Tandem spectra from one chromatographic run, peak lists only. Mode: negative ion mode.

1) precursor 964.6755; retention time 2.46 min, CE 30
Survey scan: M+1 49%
strong (>30%): 890.642 802.551 904.665 964.687 874.641
medium (5-30%): 842.632 673.332 655.327 476.358 842.604 802.517 957.510 874.670 275.203 858.610 842.676 476.334 904.636 904.734 890.606 681.358 681.377 301.218 281.249 957.580 222.045
weak (<5%): 904.705 661.505

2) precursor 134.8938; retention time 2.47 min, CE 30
strong (>30%): 99.926 134.897
weak (<5%): 61.990

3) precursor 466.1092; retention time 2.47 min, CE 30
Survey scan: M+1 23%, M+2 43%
strong (>30%): 125.024 97.030 112.039
medium (5-30%): 196.036 89.023 179.057 143.030 140.011 80.962 405.269 79.019 131.031 119.034 161.042 65.998
weak (<5%): 409.263 78.960

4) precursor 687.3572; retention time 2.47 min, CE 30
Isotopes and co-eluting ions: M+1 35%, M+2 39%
strong (>30%): 651.381 624.374
medium (5-30%): 687.356
weak (<5%): 439.266 466.273 649.311

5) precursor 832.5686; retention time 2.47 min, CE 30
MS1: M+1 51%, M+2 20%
strong (>30%): 832.573
medium (5-30%): 800.542 744.475
weak (<5%): 780.581 758.600 363.249 782.607 436.284 364.186 603.395 180.043 325.214

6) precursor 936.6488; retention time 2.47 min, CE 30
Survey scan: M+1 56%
strong (>30%): 862.617 774.528 876.628 936.653 846.618 814.595
medium (5-30%): 633.459 832.573 830.595 448.320 832.547
weak (<5%): 448.308 392.208 589.402 466.336 817.545 658.352 365.276 785.525 785.564 651.355

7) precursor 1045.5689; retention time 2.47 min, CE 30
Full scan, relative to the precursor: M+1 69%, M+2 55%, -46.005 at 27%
strong (>30%): 1045.566
medium (5-30%): 985.593
weak (<5%): 707.356 327.230 657.364 675.368 862.614 397.136 379.121 965.489 709.361 657.339

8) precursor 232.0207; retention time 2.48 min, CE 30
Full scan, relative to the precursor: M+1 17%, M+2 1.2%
strong (>30%): 96.964 180.028
medium (5-30%): 180.044

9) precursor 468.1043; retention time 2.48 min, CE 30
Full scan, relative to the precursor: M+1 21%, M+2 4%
strong (>30%): 125.022 179.053 97.030 130.091 441.268 179.067 256.234
medium (5-30%): 397.231 112.040 148.040 79.022 89.024 156.063 119.027 255.231

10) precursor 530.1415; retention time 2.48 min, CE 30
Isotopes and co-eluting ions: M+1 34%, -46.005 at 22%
strong (>30%): 480.308 148.006 255.229 235.046
medium (5-30%): 156.064 244.128 137.064 202.013 244.077
weak (<5%): 70.029 244.092 198.034 176.074

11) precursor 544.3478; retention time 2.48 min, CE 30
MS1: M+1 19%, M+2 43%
strong (>30%): 494.358
medium (5-30%): 494.336 258.152 492.332
weak (<5%): 339.192 492.354 162.021 494.438 492.322

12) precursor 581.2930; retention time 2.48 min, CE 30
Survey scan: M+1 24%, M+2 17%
strong (>30%): 581.300
medium (5-30%): 472.228
weak (<5%): 543.309

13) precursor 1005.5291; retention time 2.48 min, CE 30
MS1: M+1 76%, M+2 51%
strong (>30%): 1005.533 993.531
weak (<5%): 657.335

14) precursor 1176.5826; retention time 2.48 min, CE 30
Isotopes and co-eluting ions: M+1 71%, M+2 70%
strong (>30%): 993.533
medium (5-30%): 218.025
weak (<5%): 168.035 1009.552

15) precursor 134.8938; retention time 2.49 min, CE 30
strong (>30%): 99.927 134.895

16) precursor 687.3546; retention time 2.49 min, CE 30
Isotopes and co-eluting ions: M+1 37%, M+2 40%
strong (>30%): 651.382 624.370
medium (5-30%): 687.361
weak (<5%): 439.263 466.273

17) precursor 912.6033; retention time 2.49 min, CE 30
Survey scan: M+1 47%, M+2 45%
strong (>30%): 862.617 912.606
medium (5-30%): 830.596 828.612
weak (<5%): 774.523 828.587 743.524 651.388 862.744

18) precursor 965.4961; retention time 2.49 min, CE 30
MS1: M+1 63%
strong (>30%): 965.504
weak (<5%): 673.341 929.513 397.129 947.555

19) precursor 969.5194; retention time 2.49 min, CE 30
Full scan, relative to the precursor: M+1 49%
strong (>30%): 969.525
weak (<5%): 967.516 909.553 397.133

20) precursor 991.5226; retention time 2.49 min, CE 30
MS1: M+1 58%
strong (>30%): 991.521
medium (5-30%): 931.542
weak (<5%): 655.331 397.132 673.337 699.360 275.201 969.526 379.123

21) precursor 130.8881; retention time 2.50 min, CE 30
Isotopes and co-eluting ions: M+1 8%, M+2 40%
strong (>30%): 130.895

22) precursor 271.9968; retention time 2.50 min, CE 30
strong (>30%): 175.005
medium (5-30%): 193.015 144.999 141.016 169.994 147.017 141.028
weak (<5%): 97.029 57.976

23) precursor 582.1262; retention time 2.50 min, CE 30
strong (>30%): 508.337 283.261 408.119
medium (5-30%): 508.310 173.003 129.011 437.269 508.375 124.043

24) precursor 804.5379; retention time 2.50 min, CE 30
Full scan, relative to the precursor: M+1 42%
strong (>30%): 804.534 752.544 754.556
medium (5-30%): 772.508 730.566 786.539 716.460 716.424
weak (<5%): 335.224 752.613 754.585 730.521 293.169 772.466 770.540 754.637 303.241 582.297 385.262 730.591 169.125

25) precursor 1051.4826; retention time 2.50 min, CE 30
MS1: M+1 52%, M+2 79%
strong (>30%): 92.927 1015.516 1051.497
medium (5-30%): 1015.454 94.929 941.505 1015.575

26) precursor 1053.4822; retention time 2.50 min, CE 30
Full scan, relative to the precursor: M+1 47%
strong (>30%): 94.924 1017.519 92.926
medium (5-30%): 1017.577 1015.473
weak (<5%): 94.978

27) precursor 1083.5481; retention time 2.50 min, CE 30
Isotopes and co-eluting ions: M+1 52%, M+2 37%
strong (>30%): 124.990
medium (5-30%): 1083.557
weak (<5%): 122.974 146.865

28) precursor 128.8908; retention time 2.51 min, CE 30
strong (>30%): 79.071

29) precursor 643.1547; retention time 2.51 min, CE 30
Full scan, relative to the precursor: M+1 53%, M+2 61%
strong (>30%): 643.157 531.164 607.179
medium (5-30%): 563.189
weak (<5%): 535.187 575.154 503.171

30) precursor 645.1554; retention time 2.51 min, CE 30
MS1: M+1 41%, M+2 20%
strong (>30%): 645.156 531.164 533.164 607.179 609.183
weak (<5%): 563.189 565.193 532.167 575.145 503.158 537.190 643.160 505.168 643.105

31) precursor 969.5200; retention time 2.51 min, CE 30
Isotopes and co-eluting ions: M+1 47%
strong (>30%): 969.523
weak (<5%): 967.523

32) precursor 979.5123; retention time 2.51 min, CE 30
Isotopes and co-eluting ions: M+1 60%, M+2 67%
strong (>30%): 979.515
medium (5-30%): 969.521
weak (<5%): 966.432 655.332 943.542 969.605 287.188

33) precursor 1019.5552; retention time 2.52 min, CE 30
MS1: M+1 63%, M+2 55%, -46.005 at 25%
strong (>30%): 1019.550
medium (5-30%): 959.563
weak (<5%): 657.343 397.132 681.345 682.348 675.351 699.345 683.351 301.209 379.118 700.354 701.363 655.319

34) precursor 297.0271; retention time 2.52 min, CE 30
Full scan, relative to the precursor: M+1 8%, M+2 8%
strong (>30%): 57.975 138.017 111.004 150.013
medium (5-30%): 165.017

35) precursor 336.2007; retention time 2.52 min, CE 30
strong (>30%): 282.183 299.944 238.189
medium (5-30%): 157.096 213.912 112.037 223.063

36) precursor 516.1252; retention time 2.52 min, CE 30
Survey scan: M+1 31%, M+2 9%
strong (>30%): 148.005 230.069
medium (5-30%): 466.317 464.314 151.049 70.031 197.968 195.969
weak (<5%): 120.010

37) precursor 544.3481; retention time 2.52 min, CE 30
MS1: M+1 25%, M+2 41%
strong (>30%): 494.356

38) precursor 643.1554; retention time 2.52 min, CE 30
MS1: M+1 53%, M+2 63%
strong (>30%): 531.166 643.156 607.181
medium (5-30%): 563.193
weak (<5%): 549.175 503.168

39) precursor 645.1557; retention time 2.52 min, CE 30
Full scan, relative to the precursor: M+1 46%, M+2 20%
strong (>30%): 645.157 531.165 533.165 607.179
medium (5-30%): 609.184
weak (<5%): 563.188 565.193 503.164 505.174 575.153 532.168 549.174 643.170 643.148

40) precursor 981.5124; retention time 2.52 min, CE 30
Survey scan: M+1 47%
strong (>30%): 981.522
weak (<5%): 645.166 533.156 607.175 657.343

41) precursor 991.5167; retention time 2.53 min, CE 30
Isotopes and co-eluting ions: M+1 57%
strong (>30%): 991.518
weak (<5%): 931.537 699.355 655.325 397.132 673.341 275.198

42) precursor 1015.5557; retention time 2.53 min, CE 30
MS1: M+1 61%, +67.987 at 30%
strong (>30%): 699.354 991.519 397.135
medium (5-30%): 955.544 681.340 301.216 653.310 415.144 671.322 273.183
weak (<5%): 653.347

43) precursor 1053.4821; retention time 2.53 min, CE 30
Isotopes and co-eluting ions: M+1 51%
strong (>30%): 94.923 1017.505 92.927 1015.498 979.537
medium (5-30%): 699.347 955.522 699.363 1017.462 122.974
weak (<5%): 96.921

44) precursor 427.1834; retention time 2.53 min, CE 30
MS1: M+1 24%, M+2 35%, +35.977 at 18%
strong (>30%): 230.091 177.065 139.050 228.079 152.119

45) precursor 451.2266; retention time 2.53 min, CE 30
strong (>30%): 59.014

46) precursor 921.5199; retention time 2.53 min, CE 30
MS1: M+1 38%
strong (>30%): 921.529
medium (5-30%): 829.617
weak (<5%): 885.565 828.605 311.051 559.294 629.305

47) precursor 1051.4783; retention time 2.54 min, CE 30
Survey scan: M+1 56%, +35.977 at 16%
strong (>30%): 92.928 1015.512
medium (5-30%): 1005.531 759.300 94.924 1015.484
weak (<5%): 1015.470

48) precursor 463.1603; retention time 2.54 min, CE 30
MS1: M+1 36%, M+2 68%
strong (>30%): 142.972 398.245 319.195 263.076 196.038 319.183 316.096
medium (5-30%): 316.084 70.949 252.154

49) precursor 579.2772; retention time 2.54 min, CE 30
strong (>30%): 579.270
weak (<5%): 521.266 225.009 491.323 293.117 291.069 253.098 521.306 247.079

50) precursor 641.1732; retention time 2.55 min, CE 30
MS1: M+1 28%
strong (>30%): 148.008
medium (5-30%): 230.067 641.178
weak (<5%): 355.112 561.184 130.888 124.987

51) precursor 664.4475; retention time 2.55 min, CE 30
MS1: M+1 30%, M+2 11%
strong (>30%): 664.454
medium (5-30%): 464.308 199.132 646.437
weak (<5%): 446.301 646.469 539.202 217.148

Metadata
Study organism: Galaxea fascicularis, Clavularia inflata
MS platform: ABI Sciex 6600 TripleTOF
Run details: material: whole coral holobiont; method: HILIC, negative mode; time: 72 h; treatment: control (27 °C); chromatography: HILIC; ACQUITY UPLC BEH Amide (100 x 2.1mm,1.7um)
Project: Lineage-Specific Thermal Tolerance Mechanisms in Stony and Soft Corals: Insights from Photophysiology and Metabolomics
Repository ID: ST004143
